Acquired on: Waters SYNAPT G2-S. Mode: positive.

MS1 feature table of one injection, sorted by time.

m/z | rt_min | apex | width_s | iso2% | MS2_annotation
499.215 | 6.03 | 3.2e3 | 17 | - |
435.162 | 6.03 | 3.0e3 | 29 | - |
411.201 | 6.03 | 2.3e3 | 25 | - |
225.110 | 6.03 | 2.1e3 | 17 | - |
308.186 | 6.08 | 8.5e4 | 17 | - |
253.144 | 6.08 | 4.0e4 | 20 | - |
314.223 | 6.08 | 3.7e4 | 20 | - |
275.125 | 6.08 | 1.2e4 | 20 | - |
123.117 | 6.08 | 8.7e3 | 20 | - |
249.111 | 6.08 | 6.8e3 | 17 | - |
501.230 | 6.08 | 5.6e3 | 32 | - |
455.188 | 6.08 | 5.4e3 | 37 | - |
385.146 | 6.08 | 5.1e3 | 17 | - |
324.181 | 6.08 | 2.7e3 | 17 | - |
310.201 | 6.16 | 8.8e5 | 24 | - |
300.217 | 6.16 | 9.1e4 | 12 | - | C16H30NO4+
251.128 | 6.16 | 2.2e4 | 24 | - |
288.217 | 6.16 | 1.6e4 | 20 | - |
273.110 | 6.16 | 6.4e3 | 37 | - |
145.065 | 6.16 | 5.8e3 | 15 | - |
521.236 | 6.16 | 5.7e3 | 29 | - |
131.086 | 6.16 | 3.4e3 | 24 | - |
507.256 | 6.16 | 3.0e3 | 29 | - |
282.112 | 6.16 | 2.3e3 | 20 | - |
525.269 | 6.16 | 2.1e3 | 25 | - |
457.203 | 6.22 | 6.4e4 | 12 | - |
332.186 | 6.22 | 1.1e4 | 17 | - |
223.169 | 6.22 | 9.7e3 | 17 | - |
237.109 | 6.22 | 6.6e3 | 20 | - |
205.159 | 6.22 | 4.6e3 | 12 | - |
253.142 | 6.22 | 4.6e3 | 24 | - |
297.167 | 6.22 | 4.4e3 | 20 | - |
297.221 | 6.22 | 4.2e3 | 37 | - |
179.107 | 6.22 | 4.0e3 | 20 | - |
409.147 | 6.22 | 3.3e3 | 29 | - |
187.148 | 6.22 | 2.7e3 | 20 | - |
255.210 | 6.22 | 2.6e3 | 24 | - |
161.097 | 6.22 | 2.5e3 | 24 | - |
381.190 | 6.22 | 2.5e3 | 24 | - |
393.225 | 6.22 | 2.2e3 | 17 | - |
105.070 | 6.22 | 2.1e3 | 57 | - |
411.162 | 6.28 | 3.0e4 | 16 | - |
398.253 | 6.28 | 8.5e3 | 29 | - |
235.131 | 6.28 | 8.3e3 | 16 | - |
318.210 | 6.28 | 7.4e3 | 20 | - |
477.172 | 6.28 | 5.6e3 | 12 | - |
281.136 | 6.28 | 5.2e3 | 12 | - |
217.032 | 6.28 | 4.8e3 | 16 | - |
133.102 | 6.28 | 4.5e3 | 20 | - |
195.138 | 6.28 | 4.4e3 | 20 | - |
151.112 | 6.28 | 4.3e3 | 34 | - |
149.096 | 6.28 | 4.2e3 | 29 | - |
437.179 | 6.28 | 4.2e3 | 29 | - |
109.102 | 6.28 | 3.1e3 | 16 | - |
299.201 | 6.28 | 2.7e3 | 41 | - |
145.102 | 6.28 | 2.5e3 | 66 | - |
229.124 | 6.28 | 2.5e3 | 20 | - |
177.128 | 6.28 | 2.5e3 | 41 | - |
301.182 | 6.28 | 2.3e3 | 20 | - |
261.148 | 6.28 | 1.9e3 | 66 | - |
358.259 | 6.36 | 6.2e4 | 12 | - |
412.284 | 6.36 | 2.6e4 | 25 | - |
367.136 | 6.36 | 1.4e4 | 24 | - |
365.120 | 6.36 | 6.3e3 | 24 | - |
271.206 | 6.36 | 6.1e3 | 32 | - |
253.195 | 6.36 | 6.1e3 | 17 | - |
121.102 | 6.36 | 5.2e3 | 29 | - |
505.239 | 6.36 | 4.6e3 | 24 | - |
199.021 | 6.36 | 3.8e3 | 25 | - |
147.044 | 6.36 | 3.5e3 | 37 | - |
274.144 | 6.36 | 2.9e3 | 25 | - |
354.228 | 6.36 | 2.2e3 | 29 | - |
300.217 | 6.42 | 1.2e5 | 17 | - |
476.191 | 6.42 | 1.0e4 | 34 | - |
549.265 | 6.42 | 9.1e3 | 25 | - |
241.143 | 6.42 | 8.3e3 | 17 | - |
333.242 | 6.42 | 8.1e3 | 17 | - |
389.119 | 6.42 | 2.1e3 | 25 | - |
204.087 | 6.42 | 1.9e3 | 44 | - |
287.201 | 6.50 | 4.6e4 | 22 | - | C19H27O2+
344.243 | 6.50 | 2.3e4 | 25 | - |
413.178 | 6.50 | 1.5e4 | 17 | - |
336.217 | 6.50 | 1.3e4 | 22 | - |
453.209 | 6.50 | 4.8e3 | 22 | - |
435.198 | 6.50 | 4.4e3 | 17 | - |
293.136 | 6.50 | 4.2e3 | 25 | - |
237.185 | 6.50 | 3.7e3 | 32 | - |
427.195 | 6.50 | 3.5e3 | 20 | - |
353.156 | 6.50 | 3.0e3 | 25 | - |
201.164 | 6.50 | 3.0e3 | 20 | - |
233.117 | 6.50 | 2.8e3 | 46 | - |
302.232 | 6.56 | 5.1e5 | 17 | - |
231.141 | 6.56 | 8.5e4 | 17 | - |
135.117 | 6.56 | 2.4e4 | 17 | - |
330.227 | 6.56 | 2.3e4 | 22 | - |
177.091 | 6.56 | 1.2e4 | 25 | - |
400.269 | 6.56 | 9.8e3 | 13 | - |
529.261 | 6.56 | 9.7e3 | 17 | - |
439.193 | 6.56 | 5.6e3 | 29 | - |
360.274 | 6.56 | 5.0e3 | 32 | - |
107.086 | 6.56 | 4.8e3 | 20 | - |
191.106 | 6.56 | 3.7e3 | 37 | - |
317.211 | 6.56 | 3.7e3 | 29 | - |
293.173 | 6.56 | 3.5e3 | 29 | - |
247.169 | 6.56 | 2.3e3 | 29 | - |
137.060 | 6.56 | 2.2e3 | 32 | - |
118.066 | 6.56 | 2.1e3 | 57 | - |
451.193 | 6.64 | 1.5e4 | 29 | - |
189.164 | 6.64 | 2.5e3 | 41 | - |
356.243 | 6.70 | 5.4e4 | 17 | - |
295.151 | 6.70 | 3.1e4 | 17 | - |
504.279 | 6.70 | 1.0e4 | 34 | - |
535.250 | 6.70 | 6.6e3 | 20 | - |
279.158 | 6.70 | 4.7e3 | 17 | - |
402.285 | 6.70 | 4.7e3 | 44 | - |
151.076 | 6.70 | 4.4e3 | 29 | - |
317.137 | 6.70 | 3.4e3 | 20 | - |
219.138 | 6.70 | 2.9e3 | 32 | - |
235.169 | 6.70 | 2.4e3 | 32 | - |
326.232 | 6.70 | 2.3e3 | 15 | - |
289.179 | 6.70 | 2.3e3 | 40 | - |
147.117 | 6.70 | 2.1e3 | 29 | - |
314.233 | 6.76 | 3.7e5 | 12 | - |
213.146 | 6.76 | 4.4e3 | 29 | - |
277.141 | 6.76 | 3.8e3 | 20 | - |
384.274 | 6.76 | 2.5e3 | 20 | - |
446.291 | 6.76 | 2.2e3 | 45 | - |
217.159 | 6.76 | 2.2e3 | 79 | - |
175.112 | 6.76 | 2.0e3 | 37 | - |
358.258 | 6.84 | 8.1e5 | 20 | - |
357.278 | 6.84 | 1.6e4 | 17 | - |
453.172 | 6.84 | 1.1e4 | 17 | - |
237.149 | 6.84 | 9.8e3 | 17 | - |
355.263 | 6.84 | 8.2e3 | 29 | - |
321.167 | 6.84 | 7.4e3 | 17 | - |
165.091 | 6.84 | 5.8e3 | 17 | - |
319.190 | 6.84 | 4.7e3 | 20 | - |
219.174 | 6.84 | 3.3e3 | 33 | - |
301.180 | 6.84 | 2.9e3 | 13 | - |
373.274 | 6.84 | 2.5e3 | 25 | - |
413.266 | 6.84 | 2.5e3 | 66 | - |
495.220 | 6.84 | 2.2e3 | 29 | - |
414.300 | 6.90 | 2.9e4 | 12 | - |
161.133 | 6.90 | 1.1e4 | 13 | - |
257.227 | 6.90 | 9.3e3 | 25 | - |
432.310 | 6.90 | 7.7e3 | 17 | - |
430.295 | 6.90 | 5.6e3 | 22 | - |
412.284 | 6.90 | 5.2e3 | 17 | - |
518.296 | 6.90 | 4.2e3 | 17 | - |
119.086 | 6.90 | 3.4e3 | 41 | - |
339.268 | 6.90 | 2.1e3 | 20 | - |
283.242 | 6.90 | 2.0e3 | 20 | - |
149.133 | 6.90 | 2.0e3 | 37 | - |
328.248 | 6.98 | 6.4e4 | 17 | - |
441.209 | 6.98 | 1.9e4 | 17 | - |
369.152 | 6.98 | 1.4e4 | 12 | - |
251.128 | 6.98 | 1.3e4 | 13 | - |
261.110 | 6.98 | 6.9e3 | 29 | - |
485.235 | 6.98 | 3.6e3 | 22 | - |
265.178 | 6.98 | 2.7e3 | 29 | - |
340.248 | 7.04 | 4.4e4 | 17 | - |
255.211 | 7.04 | 1.1e4 | 25 | - |
437.215 | 7.04 | 8.3e3 | 32 | - |
393.152 | 7.04 | 6.2e3 | 17 | - |
479.225 | 7.04 | 3.9e3 | 13 | - |
251.164 | 7.04 | 2.6e3 | 20 | - |
344.189 | 7.12 | 5.6e3 | 12 | - |
343.264 | 7.18 | 4.5e3 | 28 | - |
448.305 | 7.24 | 5.6e4 | 28 | - |
342.264 | 7.24 | 8.9e3 | 15 | - |
279.093 | 7.24 | 3.8e3 | 15 | - |
301.075 | 7.24 | 3.3e3 | 15 | - |
513.267 | 7.32 | 1.3e4 | 16 | - |
279.232 | 7.32 | 5.0e3 | 16 | - |
355.263 | 7.37 | 3.5e4 | 16 | - |
416.315 | 7.37 | 1.2e4 | 16 | - | C26H42NO3+
485.268 | 7.37 | 3.5e3 | 28 | - |
395.167 | 7.37 | 3.5e3 | 16 | - |
271.188 | 7.37 | 3.3e3 | 20 | - |
479.274 | 7.37 | 1.9e3 | 25 | - |
368.279 | 7.45 | 4.2e3 | 16 | - |
288.290 | 7.51 | 4.3e4 | 13 | - |
237.149 | 7.51 | 3.4e3 | 41 | - |
449.251 | 7.59 | 3.2e3 | 15 | - |
493.277 | 7.59 | 2.1e3 | 15 | - |
316.321 | 7.78 | 1.4e4 | 13 | - |
350.254 | 7.78 | 2.1e3 | 28 | - |
329.230 | 7.98 | 2.4e3 | 24 | - |
307.188 | 8.05 | 2.3e3 | 15 | - |
359.241 | 8.17 | 1.5e4 | 15 | - |
241.178 | 8.25 | 4.5e3 | 28 | - |
332.332 | 8.30 | 4.5e3 | 20 | - |
139.988 | 8.38 | 7.4e3 | 115 | - |
115.965 | 8.38 | 3.4e3 | 132 | - |
100.957 | 8.44 | 4.4e3 | 115 | 16 |
141.984 | 8.44 | 3.0e3 | 115 | - |
365.136 | 8.57 | 4.4e4 | 12 | - |
360.362 | 8.57 | 2.1e3 | 16 | - |
430.388 | 8.63 | 2.8e3 | 12 | - |
395.241 | 8.63 | 1.9e3 | 12 | - |
